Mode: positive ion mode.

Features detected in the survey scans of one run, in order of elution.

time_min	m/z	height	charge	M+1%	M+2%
17.20	844.642	4.3e1	-	-	-
17.20	556.584	3.6e1	-	-	-
17.20	542.448	2.3e1	-	-	-
17.20	485.388	1.9e1	-	-	-
17.20	304.977	1.7e1	-	-	-
17.21	603.565	6.3e1	-	-	-
17.21	565.549	5.9e1	-	-	-
17.21	687.663	4.4e1	-	-	-
17.21	758.751	2.1e1	-	-	-
17.22	657.604	5.4e1	-	-	-
17.22	559.496	4.1e1	-	-	-
17.22	525.516	3.6e1	-	-	-
17.22	547.511	3.6e1	-	-	-
17.22	500.516	2.3e1	-	-	-
17.23	577.549	5.8e1	-	-	-
17.23	503.430	2.7e1	-	-	-
17.23	599.534	4.6e1	-	-	-
17.23	586.528	4.5e1	-	-	-
17.23	532.485	3.5e1	-	-	-
17.23	523.494	3.1e1	-	-	-
17.23	265.971	2.6e1	-	-	-
17.24	718.712	5.1e1	-	-	-
17.24	419.326	4.7e1	-	-	-
17.24	546.500	3.9e1	-	-	-
17.24	313.241	3.7e1	-	-	-
17.24	684.218	3.1e1	-	-	-
17.25	561.512	5.1e1	-	-	-
17.25	443.339	5.0e1	-	-	-
17.25	533.485	4.2e1	-	-	-
17.25	391.297	3.5e1	-	-	-
17.25	557.472	2.5e1	-	-	-
17.25	699.245	1.8e1	-	-	-
17.25	782.722	1.7e1	-	-	-
17.26	706.714	5.0e1	-	-	-
17.26	640.584	4.7e1	-	-	-
17.26	641.579	4.3e1	-	-	-
17.26	745.711	1.9e1	-	-	-
17.27	575.530	6.2e1	-	-	-
17.27	614.550	5.8e1	-	-	-
17.27	537.516	5.1e1	-	-	-
17.27	657.613	4.9e1	-	-	-
17.27	684.636	4.7e1	-	-	-
17.27	539.539	4.7e1	-	-	-
17.27	691.701	4.2e1	-	-	-
17.27	457.355	1.4e1	-	-	-
17.28	535.502	4.6e1	-	-	-
17.28	385.299	3.5e1	-	-	-
17.28	273.168	2.4e1	-	-	-
17.28	491.431	2.1e1	-	-	-
17.28	555.469	2.0e1	-	-	-
17.28	631.598	6.0e1	-	-	-
17.28	673.637	5.8e1	-	-	-
17.28	521.479	3.7e1	-	-	-
17.28	558.498	3.5e1	-	-	-
17.28	705.719	2.9e1	-	-	-
17.28	509.484	2.8e1	-	-	-
17.28	515.418	1.8e1	-	-	-
17.29	658.623	6.3e1	-	-	-
17.29	635.622	6.3e1	-	-	-
17.29	615.551	5.4e1	-	-	-
17.29	522.500	5.4e1	-	-	-
17.29	547.493	4.8e1	-	-	-
17.29	699.641	3.9e1	-	-	-
17.29	507.460	3.1e1	-	-	-
17.29	265.970	2.8e1	-	-	-
17.29	341.269	2.4e1	-	-	-
17.29	533.355	1.6e1	-	-	-
17.29	451.402	1.5e1	-	-	-
17.30	549.518	5.8e1	-	-	-
17.30	600.553	5.5e1	-	-	-
17.30	510.502	5.3e1	-	-	-
17.30	651.650	5.2e1	-	-	-
17.30	541.559	3.2e1	-	-	-
17.30	438.386	2.6e1	-	-	-
17.30	769.698	1.9e1	-	-	-
17.31	642.601	6.2e1	-	-	-
17.31	443.341	5.0e1	-	-	-
17.31	399.323	4.5e1	-	-	-
17.31	693.705	4.4e1	-	-	-
17.31	679.680	4.2e1	-	-	-
17.31	598.524	3.9e1	-	-	-
17.31	736.712	3.5e1	-	-	-
17.31	719.560	3.1e1	-	-	-
17.31	752.531	3.1e1	-	-	-
17.31	129.994	2.3e1	-	-	-
17.31	766.524	1.6e1	-	-	-
17.31	465.416	1.5e1	-	-	-
17.31	430.329	1.0e1	-	-	-
17.32	570.473	3.0e1	-	-	-
17.32	707.681	2.9e1	-	-	-
17.32	355.292	2.5e1	-	-	-
17.32	105.960	1.4e1	-	-	-
17.32	485.376	1.4e1	-	-	-
17.33	629.580	5.5e1	-	-	-
17.33	653.671	4.8e1	-	-	-
17.33	627.572	4.1e1	-	-	-
17.33	732.723	4.0e1	-	-	-
17.33	102.133	3.4e1	-	-	-
17.33	703.694	3.4e1	-	-	-
17.33	571.610	1.8e1	-	-	-
17.34	539.530	3.7e1	-	-	-
17.34	728.690	3.7e1	-	-	-
17.34	517.430	3.1e1	-	-	-
17.34	740.707	3.0e1	-	-	-
17.34	146.980	2.9e1	-	-	-
17.34	505.446	2.7e1	-	-	-
17.34	484.395	2.3e1	-	-	-
17.34	770.725	2.0e1	-	-	-
17.34	727.702	1.9e1	-	-	-
17.34	619.433	1.7e1	-	-	-
17.34	615.560	5.6e1	-	-	-
17.34	542.563	3.4e1	-	-	-
17.34	136.021	2.0e1	-	-	-
17.34	393.319	2.0e1	-	-	-
17.35	560.522	5.8e1	-	-	-
17.35	684.637	4.3e1	-	-	-
17.35	487.371	4.1e1	-	-	-
17.35	556.576	3.1e1	-	-	-
17.35	711.667	2.7e1	-	-	-
17.35	477.419	1.3e1	-	-	-
17.36	663.661	5.2e1	-	-	-
17.36	661.655	4.8e1	-	-	-
17.36	497.490	2.6e1	-	-	-
17.36	528.555	2.4e1	-	-	-
17.36	265.967	2.3e1	-	-	-
17.36	569.477	2.1e1	-	-	-
17.36	226.954	2.0e1	-	-	-
17.36	341.278	1.8e1	-	-	-
17.36	501.418	1.6e1	-	-	-
17.37	565.544	5.6e1	-	-	-
17.37	534.510	5.1e1	-	-	-
17.37	599.529	4.5e1	-	-	-
17.37	691.528	3.6e1	-	-	-
17.37	399.312	3.5e1	-	-	-
17.37	494.472	2.9e1	-	-	-
17.37	511.503	2.6e1	-	-	-
17.37	733.549	1.4e1	-	-	-
17.38	357.265	4.9e1	-	-	-
17.38	720.714	4.8e1	-	-	-
17.38	573.520	4.3e1	-	-	-
17.38	391.290	3.3e1	-	-	-
17.38	750.743	2.9e1	-	-	-
17.38	611.535	2.6e1	-	-	-
17.38	371.277	2.5e1	-	-	-
17.38	406.337	2.4e1	-	-	-
17.39	522.508	6.2e1	-	-	-
17.39	508.490	5.0e1	-	-	-
17.39	559.507	3.9e1	-	-	-
17.39	470.473	1.7e1	-	-	-
17.39	718.692	6.2e1	-	-	-
17.39	649.651	5.6e1	-	-	-
17.39	663.648	5.3e1	-	-	-
17.39	547.497	4.4e1	-	-	-
17.39	520.492	3.9e1	-	-	-
17.39	445.315	3.4e1	-	-	-
17.39	313.245	3.0e1	-	-	-
17.39	273.174	2.9e1	-	-	-
17.39	441.324	2.8e1	-	-	-
17.40	572.519	4.7e1	-	-	-
17.40	712.649	3.8e1	-	-	-
17.40	532.489	3.8e1	-	-	-
17.40	518.472	2.8e1	-	-	-
17.40	507.471	2.7e1	-	-	-
17.40	705.622	2.7e1	-	-	-
17.40	158.967	1.9e1	-	-	-
17.40	553.439	1.4e1	-	-	-
17.41	643.593	6.1e1	-	-	-
17.41	577.543	5.6e1	-	-	-
17.41	587.530	5.0e1	-	-	-
17.41	586.530	4.8e1	-	-	-
17.41	673.632	4.4e1	-	-	-
17.41	496.499	4.0e1	-	-	-
17.41	217.110	3.8e1	-	-	-
17.41	719.541	2.5e1	-	-	-
17.41	749.743	2.2e1	-	-	-
17.42	598.611	5.8e1	-	-	-
17.42	657.605	5.0e1	-	-	-
17.42	639.676	4.2e1	-	-	-
17.42	512.521	3.8e1	-	-	-
17.42	530.475	2.9e1	-	-	-
17.42	492.451	2.6e1	-	-	-
17.42	327.249	1.8e1	-	-	-
17.42	226.959	1.8e1	-	-	-
17.43	659.635	4.5e1	-	-	-
17.43	599.533	4.3e1	-	-	-
17.43	523.492	3.6e1	-	-	-
17.43	525.522	3.3e1	-	-	-
17.43	752.525	3.2e1	-	-	-
17.44	565.559	5.7e1	-	-	-
17.44	663.472	5.3e1	-	-	-
17.44	670.622	5.1e1	-	-	-
17.44	613.556	4.7e1	-	-	-
17.44	601.551	4.7e1	-	-	-
17.44	696.654	4.3e1	-	-	-
17.44	500.520	2.3e1	-	-	-
17.44	753.672	2.3e1	-	-	-
17.44	589.545	6.4e1	-	-	-
17.44	567.564	6.1e1	-	-	-
17.44	563.531	5.6e1	-	-	-
17.44	529.449	3.3e1	-	-	-
